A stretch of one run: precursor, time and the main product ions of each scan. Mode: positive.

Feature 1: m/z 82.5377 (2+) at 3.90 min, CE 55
55.0551 = 8%, 56.9656 = 42%, 59.5220 = 5%, 62.0247 = 5%, 67.5107 = 11%, 71.0299 = 100%, 71.5300 = 7%, 72.0286 = 8%, 76.5160 = 4%, 79.0186 = 3%, 80.0351 = 25%, 80.9323 = 4%, 82.5378 = 18%, 88.0239 = 4%, 100.0249 = 21%, 118.0354 = 4%, 121.9584 = 4%, 148.9692 = 6%

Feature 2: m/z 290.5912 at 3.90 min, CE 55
102.0919 = 33%, 114.5656 = 28%, 123.1170 = 55%, 126.0553 = 10%, 138.0344 = 15%, 143.0943 = 28%, 145.0498 = 59%, 159.0655 = 10%, 181.0969 = 13%, 202.1076 = 100%, 208.9545 = 7%, 216.1231 = 21%, 228.1232 = 7%, 232.9984 = 7%, 245.1087 = 6%, 245.1499 = 10%, 267.0587 = 6%, 273.1030 = 12%

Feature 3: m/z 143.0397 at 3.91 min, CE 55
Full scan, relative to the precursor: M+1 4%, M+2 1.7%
56.9910 = 7%, 58.8952 = 7%, 59.0153 = 8%, 60.9872 = 19%, 78.9977 = 40%, 84.9603 = 8%, 97.0082 = 88%, 102.0135 = 15%, 120.0240 = 100%, 137.1678 = 9%, 138.0341 = 44%

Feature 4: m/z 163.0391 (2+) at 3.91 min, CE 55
56.9656 = 20%, 70.0659 = 7%, 79.0549 = 8%, 80.9458 = 16%, 91.0549 = 7%, 95.0497 = 25%, 98.9563 = 5%, 105.0452 = 6%, 116.9666 = 53%, 120.0811 = 5%, 121.9583 = 6%, 133.0287 = 37%, 135.0443 = 48%, 139.9823 = 42%, 163.0392 = 100%, 180.9604 = 6%, 202.9952 = 9%, 304.8735 = 7%

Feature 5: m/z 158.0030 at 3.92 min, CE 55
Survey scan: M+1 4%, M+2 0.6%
60.9873 = 3%, 78.9977 = 39%, 97.0081 = 100%, 106.9924 = 40%, 120.0239 = 9%, 125.0028 = 52%, 130.0083 = 5%, 148.0188 = 4%

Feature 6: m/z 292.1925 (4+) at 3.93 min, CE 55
81.0704 = 52%, 84.0815 = 47%, 99.0446 = 24%, 102.0919 = 52%, 114.5656 = 14%, 123.1172 = 50%, 128.1076 = 14%, 143.0944 = 22%, 145.0498 = 59%, 159.0652 = 20%, 181.0976 = 16%, 202.1078 = 100%, 207.2812 = 22%, 216.1232 = 21%, 247.9932 = 52%, 304.8725 = 19%, 763.5411 = 13%, 1139.4590 = 14%

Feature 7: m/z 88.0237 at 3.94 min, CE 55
67.4531 = 100%, 67.9527 = 47%, 70.0660 = 42%

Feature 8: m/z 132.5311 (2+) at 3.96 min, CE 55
56.9655 = 11%, 78.9977 = 12%, 82.9288 = 13%, 86.0971 = 100%, 90.3096 = 7%, 90.9038 = 8%, 97.0082 = 61%, 99.0038 = 22%, 104.9083 = 69%, 105.0706 = 10%, 112.4909 = 8%, 117.0574 = 8%, 119.8951 = 8%, 120.0241 = 14%, 122.0195 = 47%, 123.9551 = 17%, 203.8667 = 33%, 206.2762 = 8%

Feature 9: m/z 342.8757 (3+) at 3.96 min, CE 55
73.0292 = 19%, 81.0706 = 64%, 84.0816 = 58%, 86.0971 = 34%, 99.0447 = 39%, 102.0919 = 41%, 114.5656 = 40%, 123.1172 = 58%, 130.0865 = 19%, 139.0028 = 53%, 143.0941 = 25%, 145.0499 = 100%, 159.0655 = 25%, 194.9665 = 40%, 202.1075 = 99%, 216.1237 = 21%, 246.1341 = 23%, 314.0811 = 36%

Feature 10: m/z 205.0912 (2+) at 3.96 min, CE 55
56.9656 = 33%, 86.0971 = 32%, 97.0082 = 26%, 118.0654 = 19%, 119.0020 = 17%, 120.0811 = 31%, 121.0287 = 18%, 126.0440 = 21%, 139.0517 = 54%, 146.0602 = 22%, 149.0235 = 100%, 161.0650 = 72%, 163.0279 = 55%, 177.0225 = 44%, 183.0780 = 43%, 195.0337 = 28%, 207.0542 = 39%, 233.0699 = 23%

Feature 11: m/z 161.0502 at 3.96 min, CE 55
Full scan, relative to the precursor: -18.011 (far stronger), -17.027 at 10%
56.9657 = 4%, 78.9978 = 7%, 84.9604 = 4%, 91.0548 = 3%, 97.0082 = 19%, 105.0703 = 3%, 114.9713 = 5%, 115.0548 = 2%, 115.9702 = 2%, 118.0655 = 3%, 120.0240 = 11%, 125.0028 = 3%, 130.0655 = 2%, 133.0078 = 3%, 138.0343 = 100%, 161.0502 = 13%

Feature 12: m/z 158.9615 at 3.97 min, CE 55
55.9353 = 2%, 60.9874 = 2%, 78.9978 = 36%, 97.0082 = 100%, 106.9924 = 41%, 120.0239 = 7%, 125.0028 = 61%, 130.0081 = 4%, 148.0186 = 4%

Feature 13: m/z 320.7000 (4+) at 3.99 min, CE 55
99.0446 = 31%, 102.0919 = 21%, 114.5656 = 22%, 123.1172 = 45%, 143.0945 = 19%, 145.0498 = 66%, 159.0655 = 30%, 193.1338 = 15%, 202.1075 = 74%, 208.0551 = 13%, 216.1233 = 38%, 227.1393 = 10%, 236.0862 = 20%, 251.0971 = 11%, 279.0923 = 21%, 287.1454 = 15%, 297.1028 = 100%, 298.1061 = 12%

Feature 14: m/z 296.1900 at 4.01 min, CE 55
114.5659 = 30%, 123.1172 = 64%, 130.0866 = 25%, 143.0946 = 35%, 145.0500 = 53%, 147.1627 = 17%, 188.3253 = 16%, 202.1078 = 100%, 210.0712 = 30%, 216.1230 = 20%, 234.0704 = 17%, 236.0864 = 26%, 251.0972 = 24%, 273.9031 = 17%, 279.0926 = 25%, 283.0316 = 23%, 286.1158 = 29%, 287.1457 = 36%

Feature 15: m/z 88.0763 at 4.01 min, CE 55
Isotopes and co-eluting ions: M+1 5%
61.0293 = 1%, 67.9525 = 1%, 70.0659 = 1%, 71.0134 = 1%, 88.0763 = 100%

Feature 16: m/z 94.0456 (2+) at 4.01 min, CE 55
53.0394 = 10%, 67.0550 = 37%, 71.0299 = 11%, 80.9318 = 12%, 81.9966 = 11%, 90.5315 = 19%, 91.0018 = 58%, 91.0549 = 25%, 92.0002 = 12%, 102.5098 = 10%, 104.9083 = 11%, 121.9583 = 46%, 123.9553 = 18%, 130.9586 = 56%, 132.9555 = 16%, 148.9690 = 100%, 150.9660 = 34%, 171.9848 = 28%

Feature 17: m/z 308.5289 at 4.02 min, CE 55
143.0946 = 20%, 145.0498 = 63%, 152.0428 = 8%, 159.0655 = 24%, 166.5933 = 9%, 194.9666 = 66%, 202.1076 = 100%, 207.2850 = 17%, 212.4863 = 9%, 216.1233 = 38%, 219.0920 = 13%, 227.1397 = 13%, 247.0866 = 15%, 262.0985 = 19%, 264.1132 = 11%, 268.6675 = 8%, 284.1855 = 12%, 304.8705 = 10%

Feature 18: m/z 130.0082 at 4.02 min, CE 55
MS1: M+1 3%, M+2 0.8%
60.9874 = 8%, 78.9978 = 29%, 88.1128 = 2%, 97.0082 = 100%, 102.0136 = 3%, 103.0548 = 3%, 120.0240 = 22%

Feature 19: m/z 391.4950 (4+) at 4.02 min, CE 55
114.5658 = 21%, 115.0394 = 12%, 123.1172 = 52%, 143.0943 = 29%, 145.0498 = 70%, 149.0236 = 64%, 156.1023 = 8%, 159.0655 = 32%, 184.1336 = 15%, 202.1077 = 100%, 203.1109 = 9%, 207.6566 = 7%, 216.1234 = 41%, 217.1269 = 8%, 227.1393 = 12%, 228.1237 = 8%, 285.1813 = 11%, 324.2172 = 8%

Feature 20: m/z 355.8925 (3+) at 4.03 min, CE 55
81.0706 = 67%, 84.0815 = 68%, 86.0970 = 25%, 91.0550 = 22%, 91.0581 = 23%, 99.0446 = 48%, 102.0920 = 23%, 114.5659 = 14%, 123.1172 = 67%, 130.0656 = 20%, 143.0946 = 37%, 145.0500 = 100%, 202.1076 = 97%, 216.1237 = 24%, 228.1237 = 16%, 258.9377 = 19%, 285.0108 = 15%, 455.9838 = 14%

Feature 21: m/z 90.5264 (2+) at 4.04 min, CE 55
53.6533 = 3%, 56.9656 = 12%, 65.0394 = 4%, 65.8520 = 3%, 68.9529 = 100%, 72.9379 = 4%, 74.1668 = 3%, 76.5158 = 3%, 79.0184 = 4%, 87.0047 = 8%, 96.5312 = 4%, 98.5126 = 3%, 101.9948 = 2%, 113.9641 = 20%, 115.9648 = 5%, 116.9721 = 3%, 131.9745 = 9%, 148.4920 = 3%

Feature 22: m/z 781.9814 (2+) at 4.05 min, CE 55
115.0395 = 29%, 123.1173 = 68%, 145.0497 = 55%, 147.0532 = 10%, 159.0654 = 75%, 160.0689 = 13%, 166.1595 = 12%, 199.9434 = 10%, 202.1075 = 100%, 203.1111 = 17%, 216.1232 = 59%, 227.1397 = 11%, 256.5233 = 10%, 285.1812 = 27%, 371.9538 = 10%, 381.7102 = 10%, 1043.4155 = 10%, 1180.0298 = 10%

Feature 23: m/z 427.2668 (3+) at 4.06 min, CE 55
95.0863 = 8%, 99.0446 = 36%, 102.0919 = 23%, 114.5657 = 19%, 115.0395 = 15%, 120.0811 = 14%, 123.1172 = 51%, 128.1074 = 12%, 136.0762 = 19%, 143.0943 = 13%, 145.0498 = 55%, 159.0654 = 37%, 202.1076 = 100%, 215.1395 = 11%, 216.1234 = 46%, 217.1271 = 9%, 228.1237 = 8%, 285.1812 = 9%

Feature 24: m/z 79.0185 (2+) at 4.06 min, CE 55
56.9657 = 25%, 60.9873 = 4%, 67.5107 = 3%, 76.5159 = 8%, 85.5211 = 2%, 95.0498 = 5%, 97.0082 = 100%, 120.0239 = 13%

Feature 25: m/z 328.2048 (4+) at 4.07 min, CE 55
99.0446 = 34%, 102.0919 = 40%, 114.5654 = 28%, 123.1171 = 57%, 129.0184 = 18%, 143.0945 = 27%, 143.5959 = 11%, 145.0498 = 94%, 159.0654 = 21%, 183.1132 = 17%, 202.1076 = 70%, 208.9552 = 12%, 216.1233 = 17%, 284.9561 = 12%, 301.0862 = 100%, 319.0965 = 56%, 323.1174 = 11%, 324.1027 = 20%

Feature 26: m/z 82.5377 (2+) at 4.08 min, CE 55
55.0551 = 9%, 56.9656 = 47%, 59.5220 = 4%, 62.0246 = 6%, 67.5106 = 5%, 71.0298 = 100%, 71.5299 = 9%, 72.0286 = 10%, 80.0350 = 25%, 80.9320 = 5%, 82.5377 = 21%, 91.5430 = 4%, 100.0249 = 28%, 118.0352 = 7%, 121.9582 = 7%, 123.0408 = 4%, 130.9583 = 5%, 148.9690 = 6%

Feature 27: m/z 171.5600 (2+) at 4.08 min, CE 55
55.0551 = 17%, 56.9656 = 47%, 57.0343 = 17%, 72.0451 = 79%, 78.9977 = 20%, 83.0863 = 31%, 84.9603 = 25%, 89.0716 = 51%, 91.0548 = 21%, 97.0082 = 100%, 109.9591 = 21%, 120.0240 = 43%, 121.0080 = 20%, 130.0085 = 20%, 130.9668 = 15%, 139.0185 = 18%, 144.0810 = 34%, 148.0188 = 19%

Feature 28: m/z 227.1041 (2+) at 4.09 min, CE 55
68.0503 = 27%, 86.0607 = 60%, 86.0971 = 100%, 97.0081 = 36%, 114.0555 = 47%, 119.0020 = 29%, 139.0518 = 31%, 161.0648 = 76%, 163.0280 = 80%, 176.0136 = 71%, 183.0780 = 58%, 199.0548 = 42%, 199.0870 = 49%, 204.0086 = 81%, 205.0911 = 38%, 207.0545 = 58%, 233.0702 = 48%, 277.0954 = 26%

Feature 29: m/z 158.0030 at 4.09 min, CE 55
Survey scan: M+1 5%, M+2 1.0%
60.9873 = 3%, 78.9978 = 38%, 97.0082 = 100%, 106.9924 = 42%, 120.0239 = 8%, 125.0028 = 60%, 130.0082 = 5%, 148.0185 = 5%

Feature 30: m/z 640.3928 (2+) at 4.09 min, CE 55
95.0863 = 22%, 99.0446 = 64%, 102.0919 = 49%, 115.0393 = 42%, 123.1172 = 68%, 145.0498 = 76%, 159.0655 = 100%, 166.1598 = 12%, 176.4403 = 11%, 202.1076 = 97%, 203.1111 = 19%, 203.6357 = 46%, 216.1235 = 72%, 227.1396 = 11%, 285.1819 = 22%, 304.8733 = 24%, 499.5501 = 12%, 1007.8420 = 10%

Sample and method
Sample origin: Bacteroides fragilis
Acquired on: Thermo Q-Exactive HF
Study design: Stable isotope-resolved metabolomics of polyamine biosynthesis by gut microbes. Fecal microbes from healthy humans and mice, and single Bacteroides strains, were incubated anaerobically with 13C-labelled inulin. Human and mouse microbiomes are compared.
Preparation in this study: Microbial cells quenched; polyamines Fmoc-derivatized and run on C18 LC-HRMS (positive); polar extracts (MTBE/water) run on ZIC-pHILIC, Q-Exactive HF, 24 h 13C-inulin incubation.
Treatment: 13C-labelled inulin tracer
Time: 24 h
Material: microbial cells
Strain: ATCC 25285
Method: Fmoc-derivatization-LC-HRMS
Title: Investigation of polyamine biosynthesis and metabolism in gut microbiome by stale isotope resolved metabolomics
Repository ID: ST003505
